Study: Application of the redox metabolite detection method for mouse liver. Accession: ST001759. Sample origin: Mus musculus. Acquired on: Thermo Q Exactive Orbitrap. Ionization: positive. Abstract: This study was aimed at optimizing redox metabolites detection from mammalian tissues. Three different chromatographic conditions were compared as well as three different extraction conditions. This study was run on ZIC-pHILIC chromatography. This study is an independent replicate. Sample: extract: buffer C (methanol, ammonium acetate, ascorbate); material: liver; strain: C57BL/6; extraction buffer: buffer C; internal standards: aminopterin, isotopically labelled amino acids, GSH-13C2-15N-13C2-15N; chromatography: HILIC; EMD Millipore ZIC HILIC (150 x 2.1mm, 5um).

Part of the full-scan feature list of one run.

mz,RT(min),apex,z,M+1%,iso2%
392.287,3.17,1.3e5,-,-,-
253.191,3.17,1.0e5,-,-,-
465.377,3.17,9.3e4,-,-,-
766.690,3.17,7.0e4,-,-,-
417.040,3.17,6.5e4,-,-,-
421.321,3.17,5.4e4,-,-,-
87.399,3.17,4.8e4,-,-,-
492.405,3.19,1.5e5,1,46,-
253.083,3.19,1.2e5,-,-,-
163.075,3.19,9.8e4,-,-,-
250.086,3.19,8.0e4,-,-,-
472.340,3.19,7.9e4,-,-,-
824.767,3.19,7.8e4,-,-,-
512.416,3.19,6.8e4,-,-,-
476.322,3.19,6.7e4,-,-,-
170.118,3.19,6.3e4,-,-,-
444.308,3.19,4.8e4,-,-,-
96.044,3.19,3.8e4,-,-,-
304.299,3.22,2.1e5,-,-,-
302.196,3.22,1.1e5,-,-,-
394.353,3.22,9.0e4,-,-,-
820.738,3.22,6.7e4,-,-,-
488.300,3.22,6.2e4,-,-,-
545.461,3.24,2.9e5,-,-,-
79.041,3.24,2.7e5,-,-,-
136.039,3.24,2.4e5,-,-,-
409.183,3.24,2.0e5,-,-,-
80.049,3.24,1.9e5,-,-,-
930.848,3.24,1.8e5,-,-,-
476.394,3.24,1.6e5,-,-,-
822.753,3.24,1.2e5,-,-,-
244.154,3.24,1.1e5,-,-,-
879.818,3.24,1.0e5,-,-,-
119.060,3.24,9.4e4,-,-,-
794.722,3.24,8.1e4,-,-,-
262.165,3.24,7.7e4,-,-,-
167.107,3.24,7.3e4,-,-,-
601.523,3.24,6.3e4,-,-,-
142.123,3.24,5.1e4,-,-,-
438.092,3.27,2.8e5,1,21,35
148.043,3.27,2.6e5,-,-,-
226.144,3.27,2.2e5,-,-,-
178.123,3.27,1.5e5,-,-,-
123.070,3.27,1.3e5,-,-,-
78.034,3.27,9.4e4,-,-,-
312.362,3.27,7.8e4,-,-,-
175.048,3.27,7.7e4,-,-,-
454.066,3.27,7.3e4,-,-,-
308.279,3.27,6.8e4,-,-,-
538.163,3.27,6.6e4,-,-,-
796.737,3.27,6.6e4,-,-,-
244.190,3.27,6.4e4,-,-,-
270.315,3.27,6.2e4,-,-,-
577.413,3.27,5.9e4,-,-,-
289.273,3.27,5.8e4,-,-,-
107.070,3.27,5.0e4,-,-,-
355.116,3.27,4.9e4,-,-,-
327.101,3.27,4.6e4,-,-,-
120.066,3.27,4.5e4,-,-,-
141.091,3.27,3.9e4,-,-,-
170.092,3.29,2.1e5,-,-,-
176.038,3.29,1.2e5,-,-,-
374.326,3.29,7.3e4,-,-,-
364.342,3.29,5.1e4,-,-,-
190.045,3.29,5.0e4,-,-,-
319.284,3.29,4.6e4,-,-,-
792.706,3.29,4.5e4,-,-,-
154.086,3.29,4.5e4,-,-,-
146.081,3.32,1.2e5,-,-,-
167.093,3.32,7.1e4,-,-,-
177.066,3.32,7.1e4,-,-,-
188.092,3.32,5.6e4,-,-,-
424.113,3.32,4.7e4,-,-,-
322.258,3.32,4.5e4,-,-,-
169.134,3.32,4.2e4,-,-,-
730.538,3.32,3.8e4,-,-,-
354.067,3.34,5.2e4,-,-,-
414.095,3.34,5.1e4,-,-,-
177.055,3.34,3.9e4,-,-,-
161.092,3.37,1.4e5,-,-,-
253.118,3.37,8.0e4,-,-,-
233.092,3.37,7.5e4,-,-,-
250.107,3.37,6.4e4,-,-,-
326.378,3.37,4.9e4,-,-,-
128.070,3.37,4.6e4,-,-,-
654.566,3.37,4.3e4,-,-,-
116.107,3.37,4.2e4,-,-,-
460.074,3.37,3.5e4,-,-,-
144.065,3.39,1.8e5,-,-,-
251.090,3.42,2.3e5,-,-,-
305.303,3.42,5.2e4,-,-,-
173.119,3.42,5.0e4,-,-,-
621.439,3.42,4.0e4,-,-,-
278.150,3.44,4.0e4,-,-,-
115.075,3.44,3.4e4,-,-,-
806.722,3.44,3.0e4,-,-,-
205.137,3.44,3.0e4,-,-,-
795.725,3.44,2.9e4,-,-,-
710.628,3.44,2.7e4,-,-,-
269.095,3.47,1.9e5,-,-,-
